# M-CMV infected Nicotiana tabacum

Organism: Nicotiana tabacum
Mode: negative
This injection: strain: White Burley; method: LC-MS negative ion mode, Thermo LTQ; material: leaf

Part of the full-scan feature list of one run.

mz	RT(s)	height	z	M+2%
190.9	33	8.0e4	1	-
194.8	36	3.9e5	1	6
230.9	36	1.3e5	-	-
266.1	36	3.0e4	-	-
292.8	36	2.7e4	-	-
132.9	36	5.4e6	1	-
266.8	36	1.7e5	1	3
117.2	36	6.5e4	1	-
103.0	36	6.4e4	-	-
144.9	36	6.3e4	-	-
275.1	36	5.6e4	1	-
115.1	36	5.5e4	-	-
274.0	36	1.3e4	-	-
146.0	36	1.1e5	-	-
351.0	36	1.4e4	-	-
173.0	37	4.5e4	1	26
289.0	37	1.7e4	-	-
253.0	37	1.6e4	-	-
193.0	37	1.5e4	-	-
207.0	37	1.4e4	-	-
233.0	37	1.4e4	-	-
186.0	37	1.1e4	-	-
302.1	37	1.1e4	-	-
93.1	37	1.0e4	-	-
181.9	37	9.4e3	-	-
304.0	37	9.1e3	-	-
387.0	37	8.9e3	-	-
423.1	37	8.1e3	-	-
290.0	37	8.1e3	-	-
288.0	37	7.4e3	-	-
96.9	37	8.3e5	1	-
98.9	37	2.5e5	1	-
81.0	37	5.6e4	-	-
209.0	37	4.7e4	-	-
83.0	37	1.8e4	-	-
226.9	37	1.5e4	-	-
228.9	37	1.5e4	-	-
128.9	37	1.4e4	-	-
154.9	37	1.2e4	-	-
152.9	37	1.1e4	-	-
300.9	37	8.6e3	-	-
303.0	37	8.4e3	-	-
349.0	37	8.3e3	-	-
290.9	37	8.2e3	-	-
382.8	37	8.0e3	-	-
271.0	37	7.3e3	-	-
504.3	37	7.3e3	-	-
444.9	37	7.2e3	-	-
250.9	37	7.0e3	-	-
352.9	37	7.0e3	-	-
346.9	37	7.0e3	-	-
499.8	37	6.7e3	-	-
316.9	37	6.6e3	-	-
127.0	37	6.6e3	-	-
428.9	37	6.6e3	-	-
329.0	37	6.5e3	-	-
522.9	37	6.5e3	-	-
189.0	37	6.2e3	-	-
447.9	37	6.0e3	-	-
110.9	38	3.6e4	-	-
170.8	38	3.0e4	1	-
112.9	38	1.3e4	-	-
246.9	38	1.2e4	-	-
264.9	38	1.1e4	-	-
282.9	38	1.1e4	-	-
414.8	38	9.8e3	-	-
284.8	38	9.7e3	-	-
140.9	38	9.7e3	-	-
517.9	38	8.4e3	-	-
318.8	38	8.0e3	-	-
480.8	38	7.6e3	-	-
392.8	38	7.6e3	-	-
478.8	38	7.3e3	-	-
201.0	38	7.3e3	-	-
169.0	38	7.3e3	-	-
482.9	38	7.1e3	-	-
492.9	38	6.8e3	-	-
198.9	38	6.8e3	-	-
492.0	38	6.7e3	-	-
484.0	38	6.6e3	-	-
322.9	38	6.4e3	-	-
460.8	38	6.4e3	-	-
498.9	38	6.4e3	-	-
412.9	38	6.2e3	-	-
155.9	38	6.2e3	-	-
500.8	38	6.1e3	-	-
676.9	38	6.1e3	-	-
280.8	38	6.0e3	-	-
276.8	38	6.0e3	-	-
259.0	38	6.0e3	-	-
135.0	38	9.6e4	-	-
136.9	38	2.2e4	-	-
234.8	38	1.7e4	-	-
210.9	38	1.3e4	-	-
212.0	38	1.2e4	-	-
271.9	38	1.1e4	-	-
182.9	38	9.9e3	-	-
197.9	38	8.8e3	-	-
205.0	38	8.2e3	-	-
309.0	38	8.1e3	-	-
310.0	38	7.9e3	-	-
568.7	38	6.9e3	-	-
584.6	38	6.4e3	-	-
315.0	38	6.4e3	-	-
436.9	38	6.3e3	-	-
383.9	38	6.0e3	-	-
135.9	39	8.8e4	-	-
137.9	39	3.8e4	1	19
235.9	39	2.7e4	-	-
236.9	39	2.5e4	-	-
210.0	39	1.7e4	-	-
238.9	39	1.2e4	-	-
254.0	39	8.4e3	-	-
410.7	39	8.4e3	-	-
310.9	39	7.6e3	-	-
735.9	39	7.1e3	1	-
338.7	39	6.8e3	-	-
312.9	39	6.6e3	-	-
539.8	39	6.6e3	-	-
339.9	39	6.5e3	-	-
580.9	39	6.5e3	-	-
440.9	39	6.4e3	-	-
730.9	39	6.1e3	-	-
162.8	39	2.3e5	1	12
161.9	39	1.2e5	-	-
263.9	39	4.1e4	-	-
262.9	39	4.1e4	-	-
108.0	39	2.2e4	-	-
363.8	39	1.6e4	-	-
336.8	39	1.5e4	-	-
337.9	39	1.4e4	-	-
465.8	39	1.3e4	-	-
361.8	39	1.1e4	-	-
438.8	39	1.0e4	-	-
298.7	39	9.8e3	-	-
437.9	39	9.4e3	-	-
335.8	39	8.4e3	-	-
334.7	39	6.7e3	-	-
123.9	39	7.1e5	-	-
124.9	39	2.0e5	1	-
131.0	39	3.8e4	-	-
261.9	39	3.2e4	-	-
260.9	39	2.8e4	-	-
364.9	39	1.9e4	-	-
362.9	39	1.9e4	-	-
246.0	39	1.8e4	-	-
245.0	39	1.6e4	-	-
208.1	39	1.4e4	-	-
360.9	39	1.2e4	-	-
464.8	39	9.4e3	-	-
463.9	39	8.0e3	-	-
467.8	39	6.5e3	-	-
398.8	39	6.1e3	-	-
400.9	39	6.1e3	-	-
749.8	39	6.0e3	1	-
249.1	40	1.6e5	1	-
145.1	40	1.1e5	-	-
248.1	40	1.9e4	-	-
287.0	40	1.7e4	-	-
260.1	40	8.6e3	-	-
280.0	40	7.5e3	-	-
533.1	40	6.9e3	-	-
242.0	40	7.4e4	-	-
332.2	40	4.6e4	1	-
118.1	40	3.6e4	-	-
411.1	40	2.9e4	1	19
286.0	40	2.6e4	-	-
221.1	40	1.8e4	-	-
370.1	40	1.7e4	-	-
331.3	40	1.4e4	-	-
268.1	40	1.1e4	-	-
369.3	40	1.0e4	-	-
318.0	40	1.0e4	-	-
409.0	40	9.8e3	-	-
378.0	40	8.4e3	-	-
557.0	40	7.6e3	-	-
550.0	40	6.8e3	-	-
329.2	40	6.3e3	-	-
322.0	40	6.0e3	-	-
588.0	40	6.0e3	-	-
186.0	41	6.6e5	1	3
185.2	41	1.6e5	-	-
222.1	41	1.4e5	-	-
191.1	41	1.1e5	1	-
373.2	41	9.0e4	1	12
224.1	41	5.4e4	-	-
372.3	41	4.4e4	-	-
105.0	41	3.1e4	1	-
365.2	41	3.0e4	-	-
325.1	41	3.0e4	1	13
149.1	41	2.7e4	-	-
232.1	41	2.4e4	-	-
167.1	41	2.0e4	-	-
410.2	41	1.7e4	-	-
168.2	41	1.5e4	-	-
305.2	41	1.4e4	-	-
102.1	41	1.3e4	-	-
298.1	41	1.2e4	-	-
104.1	41	1.2e4	-	-
83.0	41	1.1e4	-	-
